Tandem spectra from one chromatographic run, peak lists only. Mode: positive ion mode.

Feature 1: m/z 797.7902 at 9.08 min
strong (>30%): 797.7903
medium (5-30%): 794.5367
weak (<5%): 794.7863 117.0910 794.2935 409.2697 795.5388 764.7695 438.2840 175.1332 525.3449 776.2738 779.5300 612.4159 157.1215 554.3690 787.0300 786.7763 467.8094 233.1759 447.3005 583.3946

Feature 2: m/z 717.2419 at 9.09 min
strong (>30%): 717.2397
medium (5-30%): 714.2379 713.9863
weak (<5%): 713.7359 714.4846 117.0914 175.1339 702.4766 702.9800 525.3508 714.7427 467.3115 713.4860 714.9847 627.4188 438.2914 598.3994 702.7364 233.1728 395.2503 351.2253 424.2768

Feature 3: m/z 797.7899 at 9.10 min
strong (>30%): 797.7894
medium (5-30%): 794.5369
weak (<5%): 794.2850 795.0449 765.0249 794.7935 764.7682 233.1756 525.3513 117.0924 794.0314 779.7772 779.5291 554.3735 438.2894 467.3138 186.1247 783.5327 679.4540 795.5291 786.5424 775.7832

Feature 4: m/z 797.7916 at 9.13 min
strong (>30%): 797.7907
medium (5-30%): 794.5359
weak (<5%): 764.7747 525.3535 794.7921 795.0370 783.2803 794.2910 554.3753 779.7842 786.5327 438.2877 467.3072 754.0079 765.0262 786.7823 795.5485 765.2728 583.3930 233.1762 775.7796 753.7596

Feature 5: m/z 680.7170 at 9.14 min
strong (>30%): 680.7161
weak (<5%): 677.4628 677.2124 677.7133 496.3313 677.9634 554.3719 467.3092 525.3522 438.2894 583.3943 496.8304 409.2662 612.4122 467.8110 380.2473 447.2925 117.0912 186.1243 175.1331 666.2087 641.4354

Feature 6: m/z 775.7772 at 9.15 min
strong (>30%): 775.7770
medium (5-30%): 772.5244
weak (<5%): 772.7761 772.2725 773.0246 761.5144 761.2681 772.0240 739.2521 728.2465 117.0912 764.7726 761.0164 728.5010 773.2751 739.5074 175.1326 765.0181 612.4113 757.5145 764.5158 525.8569

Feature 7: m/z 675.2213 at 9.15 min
strong (>30%): 438.2882 380.2473 409.2678 525.3522 435.2878 415.9403 467.3093 496.3296 583.3947 673.7094 554.3720 186.1245 473.9829 454.9679 117.0916 447.2933 351.2258 673.4570 612.4150 416.2744 313.1973 409.7709

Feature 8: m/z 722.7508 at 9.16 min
strong (>30%): 721.2400 720.9920 706.4869 720.7411 409.2705 438.2887 435.2864 459.9684 691.7212 703.2322 440.9540 380.2487 720.4917 525.3491 706.2310 460.3018 702.7271 702.9779
medium (5-30%): 117.0912 691.4713 421.2722 705.9819

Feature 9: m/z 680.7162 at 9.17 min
strong (>30%): 680.7156
weak (<5%): 677.2118 677.4626 677.7111 677.9618 525.3495 409.2663 554.3705 666.2059 438.2874 666.4529 467.3108 117.0916 583.3930 496.3305 447.2912 496.8319 612.4127 525.8519 380.2466 175.1336 583.8958

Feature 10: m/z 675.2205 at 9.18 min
strong (>30%): 409.2675 380.2459 467.3088 525.3514 438.2858 435.2885 673.7048 554.3748 473.9823 583.3932 438.7906 496.3307 415.9397 416.2744 186.1250 447.2921 612.4111 371.2409 389.2525 409.7671 641.4343 351.2257

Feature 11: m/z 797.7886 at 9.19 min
strong (>30%): 797.7891
medium (5-30%): 764.7684 765.0225 764.5200 765.2705 794.5324 765.5182 794.2850 779.7760
weak (<5%): 794.7886 779.2839 779.5261 795.0388 438.2866 786.7849 783.2853 780.0221 794.0473 795.2794 754.0123 786.5316 783.0316

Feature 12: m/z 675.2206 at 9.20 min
strong (>30%): 409.2681 438.2873 467.3074 380.2470 435.2871 496.3326 673.7075 415.9391 525.3495 554.3726 673.4575 389.2532 554.8734 416.2744 186.1242 454.9665 473.9821 447.2924 474.3155 612.9142 493.3307 583.3904

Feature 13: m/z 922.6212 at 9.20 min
strong (>30%): 899.9576 900.2915 899.6223 900.6274
medium (5-30%): 900.9608 919.6364 919.9716 919.3032 920.3040 901.2950 918.9681
weak (<5%): 920.6359 880.6081 901.6339 880.9424 226.9507

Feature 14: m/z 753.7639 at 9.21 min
strong (>30%): 753.7629 739.5021 739.2532 750.5086
medium (5-30%): 739.0024 750.7585 750.2576 739.7543 717.4906 717.2415 751.0111 740.0048 716.9887 717.7410 751.2620 750.0091 740.2537
weak (<5%): 735.9979 751.5092 717.9940 735.7491 736.2483

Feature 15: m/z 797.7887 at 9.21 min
strong (>30%): 797.7905
medium (5-30%): 764.7687 765.0168 764.5222 765.2725 794.5335 779.2797 226.9504 783.5308 779.7773 783.7828 794.7832 765.5292
weak (<5%): 780.0289 779.5249 783.0289 794.0388 783.2704 728.2386 761.0158 794.2774 761.2642

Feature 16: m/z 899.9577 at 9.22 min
strong (>30%): 899.9572
weak (<5%): 880.6071 880.2739 880.9454 881.2776 226.9515 882.0945 881.6172 881.8407 525.3549 896.2896 876.2740 362.9236 875.9301 882.3547

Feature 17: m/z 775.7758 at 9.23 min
strong (>30%): 775.7762
medium (5-30%): 739.2537 739.5071 761.5171 772.5243 739.7585 761.2646
weak (<5%): 772.2748 761.0151 728.2446 728.4996 761.7665 739.0056 226.9512 772.7765 758.0121 740.0035 742.7542 727.9987 757.5143 773.0203 743.0064

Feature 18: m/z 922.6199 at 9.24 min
strong (>30%): 899.9579 900.2939 899.6238 900.6265
medium (5-30%): 900.9623 901.2946 919.6414 226.9522 919.3029 919.9725 920.3093 918.9711 880.6063 880.9411
weak (<5%): 880.2778

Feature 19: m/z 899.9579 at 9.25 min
strong (>30%): 899.9592
medium (5-30%): 880.2761 880.6090
weak (<5%): 880.9415 226.9503 881.2787 362.9264 875.9438 554.3696 438.2914 876.2762 467.3080 117.0905 881.8427 158.9626 853.6017 351.2285 881.5992 438.7896 882.3464 175.1304 525.3454

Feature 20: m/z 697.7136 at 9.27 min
strong (>30%): 680.7150 680.9662 680.4636 681.2172 226.9513
medium (5-30%): 695.2300 695.7289 695.4776 695.9724 694.9747 681.4656 362.9282 175.1322 681.7313 117.0911 681.9677 681.0459 157.1209 474.6576
weak (<5%): 449.9605 158.9624 525.3462

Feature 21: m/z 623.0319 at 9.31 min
strong (>30%): 623.0322 540.0071 477.9899 558.0142
medium (5-30%): 455.9873 393.9722 475.9932 413.9732 415.9729 541.0065 351.9594 331.9521 457.9837 289.9439 353.9545
weak (<5%): 287.9485 333.9494

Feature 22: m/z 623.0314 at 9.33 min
strong (>30%): 623.0314 540.0067 477.9902
medium (5-30%): 558.0164 393.9706 475.9922 455.9877 415.9741 541.0085 413.9779 331.9528 478.9924 457.9854 351.9585
weak (<5%): 291.9393 287.9469 289.9434 349.9653 269.9383

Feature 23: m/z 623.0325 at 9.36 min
strong (>30%): 623.0325 540.0063 477.9883
medium (5-30%): 558.0162 475.9927 393.9697 455.9871 413.9777 541.0095 415.9722 331.9531 457.9843 351.9594
weak (<5%): 289.9438 559.0179 353.9540

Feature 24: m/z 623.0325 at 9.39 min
strong (>30%): 623.0322 540.0056 477.9899
medium (5-30%): 558.0148 393.9694 475.9941 455.9869 413.9772 541.0078 415.9734 331.9558 351.9621 289.9420
weak (<5%): 457.9828 395.9655 373.9642 329.9591 291.9402 559.0201

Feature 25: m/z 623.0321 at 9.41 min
strong (>30%): 623.0325 540.0056
medium (5-30%): 477.9914 558.0159 455.9871 475.9934 393.9721 415.9739 541.0079 413.9768 331.9537 351.9583 457.9820
weak (<5%): 289.9434 395.9650 353.9551

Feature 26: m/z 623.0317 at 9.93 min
strong (>30%): 623.0311 540.0052
medium (5-30%): 477.9896 558.0151 475.9938 393.9691 455.9865 413.9771 415.9727 541.0086 331.9546 351.9601 289.9438
weak (<5%): 457.9824 373.9652 353.9558

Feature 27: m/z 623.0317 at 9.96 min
strong (>30%): 623.0320 540.0062 477.9887
medium (5-30%): 558.0151 475.9940 393.9701 455.9876 415.9728 541.0074 413.9760 331.9529 457.9832
weak (<5%): 353.9538 351.9596 289.9431

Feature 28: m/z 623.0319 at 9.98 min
strong (>30%): 623.0322 540.0065 477.9890
medium (5-30%): 558.0164 393.9706 475.9940 455.9875 413.9768 415.9724 331.9546 541.0092 351.9597 289.9440
weak (<5%): 457.9853 478.9915 333.9497 353.9554 269.9378

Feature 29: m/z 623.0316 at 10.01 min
strong (>30%): 623.0315 540.0054
medium (5-30%): 477.9896 558.0173 475.9937 455.9865 393.9702 413.9753 541.0071 415.9722 331.9531 351.9596 289.9428
weak (<5%): 457.9843 291.9367 353.9561 478.9892

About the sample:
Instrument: impact HD
Study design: An Akkermansia muciniphila biosynthetic gene cluster cloned in a vector (pCap05) was expressed in E. coli BL21. Extracts of BL21 cultures carrying the vector are compared with other cultures, the native Akkermansia, and media blanks to find the cluster's products.
Run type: blank
Title: Akkermansia muciniphila BGC cloned vector
